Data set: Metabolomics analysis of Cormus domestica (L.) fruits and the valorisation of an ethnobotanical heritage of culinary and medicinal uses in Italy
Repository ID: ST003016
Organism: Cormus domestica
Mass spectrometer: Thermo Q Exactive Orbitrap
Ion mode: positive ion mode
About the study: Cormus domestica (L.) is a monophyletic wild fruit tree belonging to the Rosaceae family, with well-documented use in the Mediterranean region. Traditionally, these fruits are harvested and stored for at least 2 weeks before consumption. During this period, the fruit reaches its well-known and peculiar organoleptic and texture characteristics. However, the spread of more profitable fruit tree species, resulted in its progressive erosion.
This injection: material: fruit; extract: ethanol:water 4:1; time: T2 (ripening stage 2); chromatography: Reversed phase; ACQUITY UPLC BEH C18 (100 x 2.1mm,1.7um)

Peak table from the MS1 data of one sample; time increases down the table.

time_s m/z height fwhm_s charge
643 305.279 1.5e6 3 -
643 386.199 1.3e6 2 -
643 198.185 1.3e6 3 -
643 226.216 1.2e6 3 -
643 574.535 1.2e6 1 -
643 673.466 1.2e6 2 -
644 647.502 4.7e6 2 1
644 440.236 3.8e6 3 1
644 484.324 3.3e6 3 1
644 73.239 2.0e6 2 -
644 212.201 1.4e6 3 -
644 362.219 1.1e6 2 -
644 390.198 9.7e6 3 1
644 361.235 5.5e6 2 1
644 382.203 3.9e6 3 -
644 382.279 3.8e6 3 -
644 350.253 3.5e6 3 1
644 800.615 3.1e6 2 1
644 502.206 2.0e6 3 -
644 631.526 1.7e6 2 1
644 723.159 1.6e6 2 2
644 677.480 1.6e6 5 -
644 284.597 1.1e6 2 -
644 458.185 1.1e6 3 -
644 519.344 6.1e6 2 1
644 313.320 5.8e6 3 -
644 301.252 5.0e6 3 -
644 341.353 3.8e6 3 1
644 356.279 3.3e6 3 1
644 437.341 2.4e6 2 -
644 381.207 1.6e6 3 -
644 497.362 1.3e6 2 -
644 114.091 1.2e6 4 -
645 249.185 2.4e6 3 -
645 162.991 1.1e6 6 -
645 449.359 3.4e6 3 1
645 447.344 2.8e6 3 1
645 347.256 2.1e6 2 -
645 379.281 5.4e6 2 1
646 573.532 2.1e6 2 -
646 354.231 1.1e6 2 -
646 149.023 1.5e6 2 -
647 125.986 4.4e6 19 -
648 325.211 2.7e6 2 1
648 319.194 1.7e6 2 -
648 343.161 1.1e6 2 -
648 249.185 6.3e6 2 1
648 361.235 5.5e6 2 1
648 356.279 2.6e6 2 1
648 384.310 1.5e6 2 1
648 265.180 1.4e6 2 -
648 483.380 3.5e6 2 1
648 400.305 1.2e6 3 -
649 203.049 1.9e6 4 -
649 466.534 2.4e6 2 1
649 308.294 5.8e6 2 1
649 325.271 3.4e6 2 1
649 149.023 1.4e6 5 -
650 145.049 3.0e6 3 -
650 337.271 1.1e6 3 -
650 292.261 4.0e6 2 -
650 270.279 3.4e6 2 -
650 377.302 1.3e6 2 1
650 509.360 3.2e6 2 1
651 408.308 2.6e6 2 1
651 228.196 1.4e6 2 -
651 250.177 1.1e6 2 -
651 367.282 1.5e6 3 -
652 104.107 2.5e6 2 -
652 475.412 1.2e6 3 1
653 145.049 2.9e6 3 -
653 406.329 1.9e6 3 1
653 149.023 1.2e6 1 -
653 377.212 1.1e6 6 -
653 296.295 6.7e6 2 1
653 305.245 1.2e6 2 -
654 323.255 2.4e6 2 1
655 379.318 4.3e6 2 1
655 406.252 1.2e6 2 1
656 306.276 3.6e6 3 1
656 284.295 3.3e6 3 -
656 417.370 2.0e6 2 1
656 141.958 1.4e6 10 -
656 149.023 1.4e6 3 -
656 145.049 2.9e6 4 -
657 349.271 2.2e6 2 1
658 413.302 9.8e6 4 1
658 429.276 1.6e6 4 1
658 408.347 1.2e6 4 1
658 327.220 2.4e6 2 1
658 625.587 1.3e6 2 1
658 341.200 1.2e6 2 -
659 284.295 9.8e6 2 1
659 508.581 1.9e6 3 1
659 337.271 1.4e6 3 -
660 141.958 1.2e6 3 -
661 149.023 4.3e6 2 -
661 145.049 2.7e6 4 -
661 381.297 1.4e6 2 -
661 321.210 1.2e6 2 -
661 353.236 2.1e6 2 -
661 367.215 1.4e6 2 -
661 593.329 1.1e6 2 -
661 395.214 1.1e6 2 -
662 332.292 9.7e6 2 1
662 464.373 9.3e6 2 1
662 499.203 2.4e6 2 1
662 167.034 2.0e6 2 -
662 549.241 1.9e6 2 -
662 478.388 1.7e6 2 1
662 103.315 1.7e6 2 -
662 410.258 1.7e6 1 2
662 819.516 1.4e6 2 -
662 491.285 1.3e6 2 1
662 89.280 1.2e6 2 -
662 459.258 1.1e6 2 -
662 89.282 1.1e6 2 -
662 163.039 1.0e7 2 1
662 310.310 9.8e6 2 1
662 181.049 8.6e6 2 1
662 279.159 6.5e6 3 1
662 475.236 5.7e6 2 1
662 422.326 2.8e6 2 1
662 121.028 2.3e6 2 -
662 507.262 2.1e6 2 -
662 113.132 1.6e6 2 -
662 71.086 1.2e6 2 -
662 798.587 1.2e6 1 -
662 400.272 1.3e6 2 2
663 479.234 1.9e6 2 1
663 409.271 7.7e6 3 1
663 461.284 7.7e6 2 1
663 455.267 5.9e6 2 1
663 432.368 5.0e6 2 1
663 259.190 3.9e6 2 1
663 430.388 3.8e6 2 1
663 402.358 2.4e6 2 1
663 400.341 2.4e6 3 1
663 143.070 1.8e6 2 -
663 98.323 1.4e6 2 -
663 101.060 1.4e6 3 -
663 439.290 1.4e6 2 -
663 273.206 1.2e6 2 -
663 175.096 1.1e6 2 -
663 825.569 1.4e6 2 1
664 737.517 2.9e6 2 1
664 781.543 1.9e6 2 1
664 145.049 2.5e6 3 -
664 693.491 3.3e6 2 1
664 688.535 1.4e6 2 1
664 732.561 1.3e6 2 -
664 141.958 1.2e6 5 -
664 649.464 4.3e6 2 1
664 644.509 1.4e6 2 1
665 605.438 5.4e6 2 1
665 561.412 5.0e6 2 1
665 473.360 1.5e6 2 1
665 600.483 1.2e6 2 -
665 517.386 4.1e6 2 1
665 149.023 3.4e6 2 -
666 338.341 1.4e6 2 1
666 536.612 2.1e6 3 1
666 449.289 7.6e6 2 1
666 487.245 1.3e6 2 1
666 841.579 1.2e6 2 1
666 861.548 1.1e6 2 1
667 338.284 1.2e6 2 1
667 145.049 2.7e6 5 -
667 304.300 1.7e6 1 -
670 205.057 1.2e6 154 -
671 145.049 2.1e6 2 -
671 141.958 1.1e6 3 -
671 324.326 5.2e6 2 1
671 346.308 3.3e6 2 1
673 145.049 2.4e6 8 -
673 141.958 1.1e6 1 -
674 565.407 1.1e6 2 -
674 350.341 1.6e6 2 1
675 334.308 2.0e6 2 1
675 312.326 1.9e6 2 -
676 478.389 2.0e6 8 -
676 419.315 8.8e6 5 1
676 464.373 1.7e6 9 -
676 149.023 2.1e6 3 -
676 553.407 1.2e6 2 -
676 457.271 1.9e6 7 1
678 304.300 1.6e6 2 -
678 579.423 2.0e6 2 1
679 441.372 3.4e6 2 1
680 905.756 1.2e6 24 1
680 149.023 2.4e6 3 -
680 141.958 1.2e6 8 -
681 455.313 3.8e6 7 -
682 149.023 1.8e6 2 -
684 141.958 1.2e6 2 -
684 149.023 2.0e6 8 -
687 206.071 1.3e6 182 -
689 465.333 2.8e6 2 1
689 472.435 1.7e6 2 1
689 427.378 6.8e6 2 1
689 444.404 1.9e6 2 1
689 225.034 1.7e6 91 -
690 352.357 2.5e6 2 1
690 374.339 1.9e6 2 1
690 141.958 1.1e6 3 -
690 536.165 1.6e6 2 1
692 469.328 4.0e6 2 1
692 447.344 3.4e6 5 1
692 149.023 1.7e6 4 -
693 427.378 3.8e6 2 1
693 394.346 3.3e6 2 1
693 465.333 1.5e6 2 1
695 141.958 1.1e6 3 -
695 149.023 1.5e6 2 -
695 441.333 2.4e6 2 1
697 368.388 1.9e6 2 1
697 390.370 1.2e6 2 -
697 237.109 1.3e6 127 -
700 145.049 1.8e6 6 -
701 149.023 1.6e6 4 -
702 469.328 1.7e6 2 1
704 610.184 5.5e6 2 1
704 615.139 1.6e6 2 1
706 631.574 1.3e6 2 1
707 149.023 1.7e6 5 -
708 145.049 1.9e6 24 -
711 861.657 3.2e6 8 1
711 657.506 1.3e6 3 1
712 149.023 1.5e6 5 -
713 187.057 1.1e6 122 -
714 141.958 1.0e6 1 -
715 149.023 1.4e6 2 -
716 684.202 2.6e6 2 1
720 149.023 1.5e6 2 -
720 341.216 1.2e6 2 2
720 585.355 5.1e6 3 1
720 193.013 1.6e6 3 -
720 225.039 1.6e6 3 -
720 337.164 1.4e6 2 1
720 325.203 1.2e6 3 2
720 606.472 8.7e6 3 1
720 637.368 7.7e6 3 1
720 592.457 6.5e6 2 1
720 620.488 2.6e6 3 1
720 305.138 1.8e6 3 1
720 631.351 1.7e6 3 1
720 705.356 1.6e6 3 1
720 655.318 1.2e6 2 1
721 959.657 1.2e6 3 -
721 1043.788 1.9e6 2 1
721 492.441 3.0e6 2 1
721 475.414 1.5e6 2 1
722 663.453 3.4e6 3 1
722 708.511 1.3e6 2 1
722 685.435 8.4e6 2 1
722 722.527 3.6e6 3 1
722 513.370 3.5e6 3 1
722 736.542 1.8e6 2 1
723 149.023 1.6e6 4 -
727 879.731 2.2e6 13 1
729 149.023 1.8e6 6 -
729 894.702 1.4e6 11 1
730 893.698 2.5e6 11 -
732 261.131 1.4e6 134 -
733 173.042 1.5e6 142 -
734 145.049 1.5e6 7 -
736 225.109 1.7e6 163 -
738 149.023 1.6e6 1 -
740 217.104 2.2e6 148 -
740 149.023 1.4e6 2 -
743 919.714 3.7e6 13 -
743 149.023 1.7e6 4 -
743 898.785 1.6e6 11 1
743 145.049 1.3e6 3 -
743 560.871 1.2e6 88 -
744 920.717 2.3e6 14 -
746 566.888 1.5e6 100 -
746 145.049 1.3e6 14 -
747 272.944 1.3e6 119 -
749 281.048 3.4e6 123 1
752 217.068 1.1e6 67 -
753 236.071 1.8e6 130 -
754 75.100 1.4e6 122 -
754 197.078 1.1e6 124 -
757 492.884 1.8e6 102 -
757 149.023 1.7e6 5 -
757 430.913 3.4e6 111 -
757 448.863 1.5e6 85 -
757 103.131 1.4e6 142 -
758 131.162 1.4e6 141 -
758 569.432 1.0e7 3 1
758 548.503 5.6e6 3 1
758 576.535 3.3e6 3 1
758 560.503 1.6e6 3 1
758 204.957 1.5e6 105 -
758 475.414 1.5e6 3 1
758 107.049 1.2e6 3 -
759 294.939 4.2e6 100 -
759 216.922 1.1e6 59 -
760 288.922 8.0e6 107 -
760 162.991 1.2e6 58 -
760 116.143 3.7e6 139 -
760 145.049 1.3e6 4 -
762 145.049 1.2e6 2 -
763 362.926 4.2e6 110 -
763 498.901 2.2e6 102 -
763 149.023 1.9e6 9 -
763 200.134 1.2e6 66 -
763 181.083 1.1e6 131 -
764 242.284 1.8e6 123 -
764 304.300 1.6e6 1 -
764 227.954 1.2e6 99 -
765 356.909 3.3e6 106 -
765 173.078 2.5e6 130 -
765 241.141 1.3e6 129 -
765 302.144 2.3e6 128 -
765 239.125 1.6e6 128 -
765 297.196 1.3e6 130 -
766 213.146 1.9e6 128 -
766 255.156 1.7e6 129 -
767 145.049 1.5e6 4 -
768 424.896 2.5e6 103 -
769 162.992 1.3e6 8 -
771 157.083 5.0e6 125 1
772 129.030 2.2e6 83 -
773 201.037 1.7e6 145 -
774 141.088 1.2e6 91 -
774 239.161 1.7e6 129 -
775 168.996 1.7e6 75 -
775 295.188 1.1e6 129 -
776 129.052 5.9e6 139 -
776 380.875 1.3e6 88 -
776 246.898 1.8e6 99 -
776 248.896 1.2e6 93 -
777 201.109 2.9e6 97 -
777 253.141 1.5e6 129 -
777 185.115 5.6e6 117 -
777 171.099 3.7e6 118 -
777 880.744 1.6e6 17 -
779 220.934 9.6e6 106 1
779 312.888 3.9e6 105 -
779 314.885 2.4e6 94 -
779 879.740 2.8e6 14 -
779 149.006 1.6e6 8 -
780 161.029 3.6e6 66 -
780 617.511 1.3e6 3 1
780 142.035 7.1e6 83 -
780 152.947 6.1e6 64 -
780 350.892 1.9e6 9 -
780 418.879 1.1e6 24 -
781 130.987 4.5e6 37 -
781 149.006 1.8e6 6 -
781 151.045 5.3e6 83 -
781 184.973 4.6e6 96 -
781 137.066 3.3e6 68 1
781 151.081 1.5e6 66 -
781 249.045 1.3e6 111 -
781 166.061 2.5e6 69 -
781 282.905 2.3e6 8 -
782 278.970 2.1e6 7 -
782 130.987 7.0e6 1 -
782 162.991 3.1e6 4 -
782 145.954 2.0e6 4 -
782 102.970 6.1e6 15 -
782 105.040 5.4e6 67 -
782 246.944 4.8e6 8 -
782 119.019 4.2e6 67 -
782 191.022 2.3e6 11 -
782 214.917 2.2e6 5 -
782 235.085 1.4e6 12 -
783 131.961 4.6e6 26 -
783 149.007 2.5e6 8 -
783 310.867 1.3e6 9 -
783 130.987 6.9e6 2 -
783 118.982 2.3e6 11 -
783 153.005 9.0e6 15 -
783 117.989 6.7e6 15 -
783 244.901 3.5e6 96 -
783 119.055 3.1e6 61 -
783 306.871 3.0e6 9 -
783 149.006 2.7e6 11 -
783 149.018 2.1e6 4 -
783 308.868 1.8e6 10 -
783 895.714 1.3e6 11 1
783 159.016 1.0e6 13 -
784 643.527 3.6e6 4 1
784 162.991 3.5e6 7 -
784 374.858 1.4e6 12 -
784 88.952 1.3e6 12 -
784 178.910 1.3e6 13 -
784 153.043 1.4e6 21 -
784 247.012 1.3e6 15 -
784 176.913 2.3e6 15 -
784 116.990 2.2e6 9 -
784 168.980 8.9e6 14 -
784 144.032 1.3e6 57 -
784 155.001 1.1e6 8 -
785 121.017 7.6e6 15 -
785 265.023 6.5e6 15 -
785 304.933 5.9e6 9 1
